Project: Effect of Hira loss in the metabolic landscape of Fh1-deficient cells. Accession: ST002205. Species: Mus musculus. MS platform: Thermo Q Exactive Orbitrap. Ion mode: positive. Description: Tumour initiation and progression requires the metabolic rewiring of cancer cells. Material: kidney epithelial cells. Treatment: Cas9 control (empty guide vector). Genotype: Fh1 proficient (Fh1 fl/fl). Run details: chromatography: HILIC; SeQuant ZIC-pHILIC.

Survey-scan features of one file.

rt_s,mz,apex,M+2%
272,183.078,2.6e5,-
272,200.172,2.4e5,-
272,205.037,2.4e5,-
272,461.138,2.4e5,-
272,436.199,2.3e5,-
272,479.058,2.2e5,-
273,270.148,5.4e5,-
273,346.031,4.7e5,-
273,105.037,4.2e5,-
273,169.097,3.5e5,-
273,190.097,3.1e5,-
273,74.023,3.0e5,-
273,344.227,2.9e5,-
273,115.021,2.8e5,-
273,394.352,2.5e5,-
273,406.189,2.5e5,-
273,105.000,2.2e5,-
274,422.184,8.0e5,-
274,212.109,7.6e5,-
274,476.059,6.3e5,-
274,438.178,6.2e5,-
274,142.086,5.7e5,-
274,74.060,5.5e5,-
274,684.201,5.2e5,-
274,446.167,4.5e5,-
274,389.173,4.3e5,-
274,420.168,3.2e5,-
274,462.226,2.5e5,-
274,550.231,2.3e5,-
275,532.268,2.3e6,-
275,102.055,2.2e6,-
275,88.076,1.6e6,-
275,191.085,1.0e6,-
275,478.055,6.2e5,-
275,388.189,5.5e5,-
275,280.121,4.7e5,-
275,166.053,4.3e5,-
275,148.043,3.9e5,-
275,246.108,3.0e5,-
275,85.028,2.7e5,-
275,227.064,2.7e5,-
275,186.112,2.2e5,-
276,212.087,1.6e6,-
276,151.055,1.1e6,-
276,87.026,8.1e5,-
276,480.052,2.8e5,-
276,243.133,2.5e5,-
277,133.037,4.8e5,-
277,342.138,3.4e5,-
279,336.147,5.0e5,-
279,385.197,2.5e5,-
279,198.089,2.2e5,-
279,214.126,2.2e5,-
279,212.072,2.2e5,-
280,213.094,1.4e6,-
280,236.073,3.0e5,-
280,228.195,2.6e5,-
280,289.139,2.5e5,-
281,212.084,2.1e6,-
281,88.076,1.8e6,-
281,212.103,1.5e6,-
281,339.620,4.8e5,-
281,205.082,4.7e5,-
281,383.204,2.3e5,-
282,79.021,1.9e6,-
282,111.055,5.0e5,-
282,185.092,3.5e5,-
282,124.059,3.4e5,-
282,127.086,2.9e5,-
282,136.043,2.9e5,-
283,146.081,2.4e5,-
284,428.275,7.6e5,-
284,119.016,5.7e5,-
284,138.055,5.0e5,-
284,405.172,2.5e5,-
284,447.160,2.3e5,-
286,246.133,2.9e5,-
287,139.050,1.8e6,-
287,332.999,4.1e5,-
287,168.113,3.8e5,-
287,161.092,2.7e5,-
289,205.087,5.1e5,-
290,213.123,1.8e6,-
290,424.186,8.0e5,-
290,207.104,5.0e5,-
290,205.106,4.2e5,-
290,305.251,3.6e5,-
290,398.174,2.4e5,-
290,196.097,2.4e5,-
290,177.069,2.3e5,-
290,117.056,2.2e5,-
291,139.050,2.4e6,-
291,88.076,1.9e6,-
291,409.186,1.4e6,-
291,587.306,6.4e5,-
291,100.076,3.5e5,-
293,246.123,4.4e5,-
293,245.149,2.7e5,-
293,284.196,2.4e5,-
294,190.107,8.0e5,-
294,118.065,7.5e5,-
294,206.095,5.4e5,-
294,130.065,4.9e5,-
294,170.060,4.1e5,-
294,158.154,3.8e5,-
294,151.123,3.5e5,-
294,285.180,3.5e5,-
294,212.116,2.8e5,-
294,156.077,2.3e5,-
295,146.060,1.5e6,-
295,159.092,1.3e6,-
295,132.081,8.7e5,-
295,144.081,7.5e5,-
295,170.117,7.0e5,-
295,129.066,5.0e5,-
295,125.107,4.5e5,-
295,372.065,4.5e5,-
295,286.201,3.8e5,-
295,331.201,3.5e5,-
295,139.073,2.8e5,-
295,136.062,2.6e5,-
295,126.103,2.6e5,-
295,243.149,2.5e5,-
295,180.086,2.3e5,-
296,186.222,7.8e5,-
296,486.280,4.2e5,-
296,425.177,4.1e5,-
296,275.103,3.0e5,-
296,156.138,3.0e5,-
296,429.278,2.3e5,-
297,149.023,6.0e5,-
297,185.128,2.9e5,-
297,141.066,2.5e5,-
297,257.124,2.5e5,-
298,88.076,2.6e6,-
298,199.105,8.3e5,-
298,86.060,8.1e5,-
298,114.066,5.7e5,-
298,96.064,4.9e5,-
298,141.113,4.8e5,-
298,111.117,4.5e5,-
298,332.005,4.0e5,-
298,158.081,3.9e5,-
298,98.984,3.8e5,-
298,136.087,3.8e5,-
298,89.071,3.3e5,-
298,99.055,3.3e5,-
298,151.087,3.1e5,-
298,144.065,2.6e5,-
298,165.102,2.5e5,-
298,128.082,2.5e5,-
298,190.077,2.4e5,-
298,95.024,2.3e5,-
298,106.086,2.2e5,-
300,190.957,4.3e5,-
300,224.112,2.7e5,-
300,212.117,2.4e5,-
300,271.165,2.3e5,-
301,157.061,8.4e5,-
301,374.062,3.7e5,-
302,258.108,3.6e5,-
303,414.259,5.3e5,-
304,315.158,1.9e6,-
304,382.200,1.2e6,-
304,228.097,7.8e5,-
304,188.958,5.8e5,-
304,308.196,2.5e5,-
305,252.997,5.8e5,-
307,204.134,8.2e5,-
308,195.123,4.0e5,-
308,188.092,2.5e5,-
308,126.066,2.4e5,-
309,98.984,4.1e5,-
309,205.118,3.4e5,-
309,487.177,2.3e5,-
309,250.988,2.2e5,-
310,455.180,1.9e6,-
310,129.102,8.1e5,-
311,112.050,1.2e6,-
311,332.185,4.3e5,-
311,198.124,3.9e5,-
311,178.122,3.1e5,-
311,128.071,2.9e5,-
311,147.076,2.6e5,-
314,182.048,5.4e5,-
314,275.258,2.5e5,-
314,249.185,2.2e5,-
315,102.128,8.0e5,-
315,405.199,4.2e5,-
316,79.021,1.9e6,-
316,204.087,5.4e5,-
316,140.011,3.4e5,-
316,217.107,3.4e5,-
316,230.140,3.1e5,-
316,177.055,2.9e5,-
316,316.161,2.7e5,-
317,359.184,4.8e5,-
317,288.144,4.3e5,-
317,105.074,3.8e5,-
317,98.984,3.8e5,-
317,218.102,2.5e5,-
318,323.174,5.7e5,-
318,276.196,4.7e5,-
318,353.207,3.8e5,-
318,102.091,2.8e5,-
318,299.160,2.6e5,-
318,249.123,2.6e5,-
320,472.232,3.2e5,-
322,344.034,4.5e5,-
322,339.621,2.9e5,-
323,215.094,1.1e6,-
323,401.247,6.5e5,-
323,231.124,5.4e5,-
323,232.117,4.5e5,-
323,98.983,3.3e5,-
323,342.202,2.4e5,-
324,116.071,2.8e6,-
324,214.099,2.2e6,-
324,88.076,1.8e6,-
324,166.107,8.6e5,-
324,203.139,5.9e5,-
324,244.118,3.7e5,-
324,212.075,3.2e5,-
324,158.117,3.2e5,-
324,212.117,3.1e5,-
324,248.170,2.8e5,-
324,172.097,2.6e5,-
324,578.273,2.3e5,-
325,261.144,2.3e6,-
325,130.159,8.2e5,-
325,168.069,3.7e5,-
325,127.050,3.4e5,-
327,329.173,1.7e6,-
327,446.083,8.8e5,-
327,388.196,5.2e5,-
327,196.080,4.0e5,-
327,226.107,3.8e5,-
327,420.168,2.9e5,-
327,318.154,2.6e5,-
327,146.081,2.6e5,-
327,419.184,2.3e5,-
327,436.199,2.3e5,-
327,326.159,2.3e5,-
327,227.114,2.2e5,-
328,79.021,2.0e6,-
328,118.081,1.4e6,-
328,81.045,1.1e6,-
328,336.180,5.8e5,-
328,198.113,3.9e5,-
328,410.183,3.9e5,-
328,289.139,2.5e5,-
328,213.112,2.3e5,-
329,261.159,3.0e5,-
329,521.285,2.4e5,-
329,502.302,2.4e5,-
330,444.086,9.8e5,-
330,430.254,4.5e5,-
330,210.112,2.5e5,-
330,206.140,2.4e5,-
330,122.081,2.2e5,-
331,280.121,5.6e5,-
331,118.100,3.6e5,-
331,80.049,3.5e5,-
331,448.081,3.1e5,-
331,211.108,2.5e5,-
331,406.189,2.2e5,-
332,394.189,5.5e5,-
332,786.599,4.4e5,-
332,160.116,4.2e5,-
332,126.131,4.1e5,-
332,118.071,4.1e5,-
332,247.128,3.4e5,-
332,615.261,2.7e5,-
332,212.129,2.4e5,-
334,228.123,1.3e6,-
334,227.139,3.1e5,-
334,341.173,2.3e5,-
335,119.083,1.1e6,-
335,505.221,9.4e5,-
335,396.168,8.8e5,-
335,422.184,8.2e5,-
335,538.162,2.9e5,-
335,193.095,2.6e5,-
335,345.201,2.4e5,-
336,356.217,1.2e6,-
336,270.148,9.6e5,-
336,380.173,9.4e5,-
336,96.081,8.4e5,-
336,177.087,4.0e5,-
336,144.102,3.9e5,-
336,550.231,3.3e5,-
336,358.233,2.7e5,-
337,125.130,2.4e6,-
337,506.205,8.2e5,-
337,128.141,8.1e5,-
337,357.201,7.9e5,-
337,195.088,7.2e5,-
337,118.079,7.2e5,-
337,337.224,5.8e5,-
337,79.125,4.0e5,-
337,118.094,3.9e5,-
337,452.136,3.0e5,-
337,318.170,3.0e5,-
337,761.586,2.8e5,-
337,72.079,2.5e5,-
337,332.170,2.4e5,-
338,118.082,2.2e6,-
338,88.076,1.4e6,-
338,438.179,6.5e5,-
338,430.206,2.7e5,-
338,365.251,2.2e5,-
339,262.143,5.4e5,-
339,224.128,3.3e5,-
339,505.275,2.5e5,-
340,167.163,1.7e6,-
340,384.179,6.4e5,-
340,297.159,6.2e5,-
340,126.141,5.7e5,-
340,130.123,4.3e5,-
340,421.200,4.1e5,-
340,758.568,3.3e5,-
340,180.102,2.7e5,-
340,224.185,2.5e5,-
342,508.346,1.2e6,-
342,70.065,1.0e6,-
342,266.076,3.0e5,-
342,732.552,2.9e5,-
344,170.117,2.2e5,-
345,212.112,3.9e5,-
345,366.210,2.8e5,-
345,212.117,2.3e5,-
345,111.092,2.3e5,-
346,173.092,2.4e6,-
346,455.182,6.7e5,-
346,187.127,4.6e5,-
346,364.267,3.7e5,-
346,388.253,2.7e5,-
346,126.074,2.6e5,-
346,392.191,2.2e5,-
347,428.275,5.1e5,-
347,454.134,2.4e5,-
347,414.259,2.4e5,-
349,343.186,2.3e5,-
349,405.199,2.2e5,-
350,113.090,4.9e5,-
350,612.182,3.0e5,-
351,116.066,2.8e6,-
351,116.074,1.4e6,-
351,129.066,4.1e5,-
351,245.149,2.6e5,-
352,88.076,1.5e6,-
352,258.110,3.8e5,-
352,98.984,3.8e5,-
352,185.128,3.1e5,-
352,235.154,2.9e5,-
352,760.219,2.3e5,-
353,282.119,1.8e6,-
353,157.170,5.9e5,-
353,265.165,3.3e5,-
354,79.021,2.6e6,-
354,88.112,4.3e5,-
357,158.100,6.4e5,-
357,219.174,4.3e5,-
357,329.163,3.3e5,-
358,685.202,3.3e5,-
358,330.155,2.6e5,-
360,225.134,5.2e5,-
360,101.060,3.1e5,-
361,309.147,9.5e5,-
363,339.620,4.7e5,-
363,219.019,4.4e5,-
363,203.139,3.9e5,-
364,116.063,1.6e6,-
364,116.056,1.1e6,-
364,355.186,9.4e5,-
364,446.065,6.6e5,-
365,444.068,1.6e6,-
365,156.102,1.0e6,-
365,186.221,4.1e5,-
367,82.053,9.9e5,-
367,251.185,7.3e5,-
367,232.137,3.7e5,-
368,113.107,5.6e5,-
368,562.409,5.2e5,-
368,428.239,3.1e5,-
371,288.203,3.6e5,-
371,286.176,3.4e5,-
372,442.071,1.7e6,-
372,506.347,3.1e5,-
373,329.154,9.5e5,-
373,611.184,3.9e5,-
373,386.180,3.7e5,-
374,117.068,2.7e6,-
374,113.071,7.7e5,-
374,354.202,5.3e5,-
374,149.117,2.5e5,-
375,130.159,2.7e5,-
377,328.161,2.7e6,-
377,160.133,2.5e6,-
377,286.201,4.2e5,-
